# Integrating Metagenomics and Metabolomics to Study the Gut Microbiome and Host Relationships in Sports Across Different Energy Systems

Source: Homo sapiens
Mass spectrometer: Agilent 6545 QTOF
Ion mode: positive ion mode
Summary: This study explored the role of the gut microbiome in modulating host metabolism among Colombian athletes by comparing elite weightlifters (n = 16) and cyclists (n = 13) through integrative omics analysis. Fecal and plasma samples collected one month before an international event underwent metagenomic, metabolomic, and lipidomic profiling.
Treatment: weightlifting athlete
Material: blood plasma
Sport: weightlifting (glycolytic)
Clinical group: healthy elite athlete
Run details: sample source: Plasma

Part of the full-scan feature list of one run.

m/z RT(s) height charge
577.484 966 3.5e4 1
744.556 966 2.7e4 -
836.616 966 1.9e4 -
780.554 967 5.9e5 1
832.585 967 5.9e4 1
796.527 967 5.7e4 1
796.586 967 2.8e4 -
796.617 967 2.6e4 -
822.542 967 1.5e4 1
772.617 967 1.0e4 1
339.184 967 8.8e3 -
758.576 968 1.5e6 1
766.535 968 1.1e4 -
575.468 968 9.3e3 -
824.554 968 8.7e3 -
785.590 969 2.8e5 -
759.651 969 9.7e4 -
745.559 969 1.3e4 -
797.623 971 1.2e4 -
405.374 971 8.1e3 1
811.667 973 3.0e4 -
281.248 975 3.5e4 1
563.430 975 2.3e4 1
317.269 975 8.6e3 -
518.369 976 1.6e4 1
310.311 976 1.5e4 1
809.651 976 8.2e3 -
813.681 977 1.3e4 -
381.301 977 9.2e3 -
601.440 978 1.6e4 2
797.590 978 1.3e4 -
523.437 978 8.6e3 1
579.427 981 2.0e4 2
812.670 981 1.9e4 -
730.540 984 8.0e4 -
557.414 984 1.5e4 2
746.602 985 1.2e4 -
773.591 986 1.2e4 -
731.543 987 3.7e4 -
535.401 987 1.5e4 2
494.567 987 1.3e4 1
727.576 987 9.7e3 -
787.662 988 1.9e4 -
513.388 989 8.3e3 2
336.327 990 1.2e4 -
523.437 990 1.0e4 1
640.589 991 4.4e4 1
647.514 991 1.5e4 1
610.505 991 8.0e3 1
577.484 992 2.2e4 1
615.461 992 1.7e4 1
406.330 992 1.5e4 -
341.306 992 1.3e4 -
419.317 992 1.0e4 -
752.522 992 8.6e3 1
340.358 993 1.2e4 1
666.606 994 1.4e4 1
760.585 995 5.7e5 -
610.578 995 1.1e4 1
772.618 995 1.0e4 -
563.429 996 1.6e4 1
484.343 996 1.1e4 1
416.353 997 1.7e4 1
628.195 998 2.0e4 -
630.194 998 8.3e3 -
531.409 999 2.3e4 1
772.588 999 2.2e4 -
366.374 1000 1.7e4 1
832.634 1001 1.2e4 1
298.348 1003 2.5e4 -
628.195 1003 1.8e4 1
371.102 1003 1.2e4 1
521.422 1003 9.0e3 -
355.071 1003 8.8e3 1
789.617 1004 2.3e4 -
270.316 1006 1.2e4 -
568.429 1009 5.7e4 1
730.594 1009 3.3e4 -
793.594 1009 1.4e4 -
700.558 1009 1.3e4 -
761.589 1011 2.0e5 -
656.533 1011 1.5e4 1
792.591 1013 2.8e4 -
729.592 1013 5.6e4 -
612.508 1013 1.6e4 1
332.332 1013 1.3e4 -
814.626 1013 1.1e4 1
760.647 1014 6.4e4 -
407.389 1014 2.1e4 1
593.478 1014 1.7e4 -
465.392 1014 1.3e4 1
796.609 1015 2.1e4 -
568.479 1015 2.1e4 1
681.485 1015 1.6e4 -
591.460 1015 1.6e4 1
747.575 1015 9.9e3 -
524.452 1017 1.9e4 1
366.374 1017 1.3e4 -
708.513 1017 1.2e4 1
685.437 1017 1.1e4 -
820.619 1017 9.3e3 -
760.221 1018 2.0e4 -
480.426 1018 1.4e4 1
763.595 1018 1.1e4 -
726.572 1018 8.0e3 -
419.374 1019 1.1e4 1
682.547 1020 9.9e3 1
375.348 1020 9.8e3 -
522.599 1021 2.1e4 1
673.530 1021 2.1e4 1
520.437 1022 6.6e4 1
680.482 1022 3.6e4 -
663.456 1023 2.8e5 1
566.413 1023 5.0e4 1
764.541 1023 2.1e4 1
638.521 1023 1.2e4 1
577.484 1024 9.4e4 1
595.495 1024 8.9e4 1
559.473 1024 1.8e4 -
633.452 1024 1.2e4 -
634.454 1024 1.2e4 -
435.349 1024 1.2e4 -
405.374 1024 1.0e4 1
391.357 1024 9.4e3 1
279.232 1025 2.4e4 -
594.493 1025 1.4e4 -
584.264 1026 4.4e5 -
585.270 1026 3.4e5 1
299.140 1026 2.8e5 1
610.185 1026 5.3e4 1
283.108 1026 4.1e4 1
581.240 1026 4.1e4 1
286.132 1026 2.4e4 1
583.254 1026 2.0e4 -
1042.686 1026 1.7e4 1
607.253 1026 1.6e4 1
603.222 1026 1.1e4 -
355.070 1026 9.3e3 1
550.468 1027 1.4e4 1
668.621 1028 6.0e4 1
506.441 1028 1.2e4 1
762.592 1029 4.9e4 -
796.586 1029 1.6e4 -
505.426 1029 1.1e4 -
523.437 1029 8.9e3 -
802.538 1030 2.6e4 1
575.468 1030 2.2e4 1
828.553 1030 1.3e4 -
756.556 1031 7.8e4 1
593.477 1031 1.7e4 -
597.450 1031 1.1e4 1
565.404 1031 1.0e4 -
519.403 1032 3.0e4 -
746.571 1032 2.1e4 -
694.636 1032 1.2e4 1
638.610 1033 1.5e4 1
858.496 1033 8.5e3 -
617.477 1034 1.3e5 1
880.478 1034 2.2e4 1
761.221 1034 1.0e4 -
759.223 1035 2.5e4 -
986.256 1035 9.5e3 -
689.561 1037 6.1e4 1
758.222 1037 3.1e4 -
982.259 1038 3.0e4 1
304.301 1038 2.2e4 -
776.233 1039 1.3e4 -
777.234 1039 1.1e4 1
149.024 1040 2.7e5 1
121.029 1040 2.5e4 -
121.051 1040 2.1e4 -
391.285 1040 2.0e4 1
413.267 1040 2.0e4 1
985.258 1040 1.5e4 -
167.034 1040 1.3e4 -
882.490 1040 1.0e4 -
121.040 1040 8.7e3 -
568.429 1041 1.9e4 1
435.348 1042 1.4e4 -
405.374 1042 9.7e3 -
923.293 1042 9.0e3 -
619.491 1043 4.7e4 1
854.572 1043 1.8e4 1
281.248 1043 1.5e4 -
924.288 1043 9.3e3 1
473.319 1044 1.3e4 1
766.576 1046 7.0e4 1
547.521 1046 1.4e4 1
779.543 1046 1.1e4 -
906.492 1047 8.4e3 -
778.540 1049 2.0e4 -
922.292 1050 9.0e3 -
339.383 1051 2.8e4 1
226.217 1051 9.5e3 -
303.305 1051 8.7e3 -
240.232 1051 8.7e3 -
212.202 1051 8.1e3 -
338.344 1052 1.1e6 1
675.678 1052 7.8e4 1
321.316 1052 3.9e4 1
198.186 1052 9.0e3 -
142.123 1052 8.0e3 -
788.612 1056 7.0e4 -
904.479 1056 1.3e4 1
837.620 1056 9.0e3 -
809.650 1056 8.1e3 -
459.303 1057 4.6e4 1
818.606 1057 1.3e4 -
403.241 1058 1.1e4 -
476.329 1058 8.1e3 -
784.587 1060 6.8e5 -
786.602 1060 4.7e5 1
768.591 1060 5.8e4 -
579.499 1060 1.3e4 1
597.509 1060 8.7e3 -
742.576 1061 1.4e4 -
702.215 1063 1.3e4 1
822.539 1063 1.2e4 -
797.621 1063 1.1e4 -
804.554 1064 1.2e5 1
595.495 1064 1.2e4 1
824.556 1064 8.1e3 1
536.167 1065 2.9e5 1
519.140 1065 5.3e4 1
503.108 1065 4.8e4 1
415.037 1065 2.2e4 1
149.045 1065 1.1e4 -
772.619 1065 1.0e4 -
281.052 1066 4.0e4 1
820.528 1067 2.3e4 1
790.576 1067 1.6e4 1
796.616 1068 2.3e4 -
769.595 1069 2.7e4 -
253.254 1069 9.2e3 -
774.599 1069 8.4e3 -
782.574 1070 1.4e6 1
783.641 1070 7.9e4 -
619.492 1070 4.1e4 1
281.248 1072 2.9e4 1
369.352 1072 1.3e4 -
317.270 1072 8.2e3 -
702.214 1073 1.1e4 1
98.962 1075 5.7e4 -
77.941 1075 1.2e4 -
116.972 1075 9.4e3 -
884.498 1077 1.3e4 1
860.498 1077 1.0e4 1
615.456 1077 8.9e3 2
100.957 1080 1.9e4 -
478.330 1081 1.3e4 1
75.946 1082 2.7e4 -
57.935 1082 1.2e4 -
85.943 1082 1.2e4 -
619.492 1093 1.6e4 1
408.787 1136 8.1e3 1
453.784 1137 1.6e4 1
71.930 1142 3.5e4 -
89.940 1143 1.5e4 -
55.935 1163 1.8e4 -
105.935 1165 2.7e4 -
246.862 1165 1.4e4 1
190.872 1166 1.2e4 1
70.942 1167 1.7e4 -
99.948 1168 1.1e5 -
97.953 1168 9.1e3 -
90.948 1169 6.4e4 -
88.932 1169 4.0e4 -
73.945 1169 3.9e4 -
106.942 1170 1.2e4 -
72.937 1171 2.5e5 1
87.924 1171 8.6e3 -
81.938 1172 3.8e4 -
113.964 1174 1.7e4 -
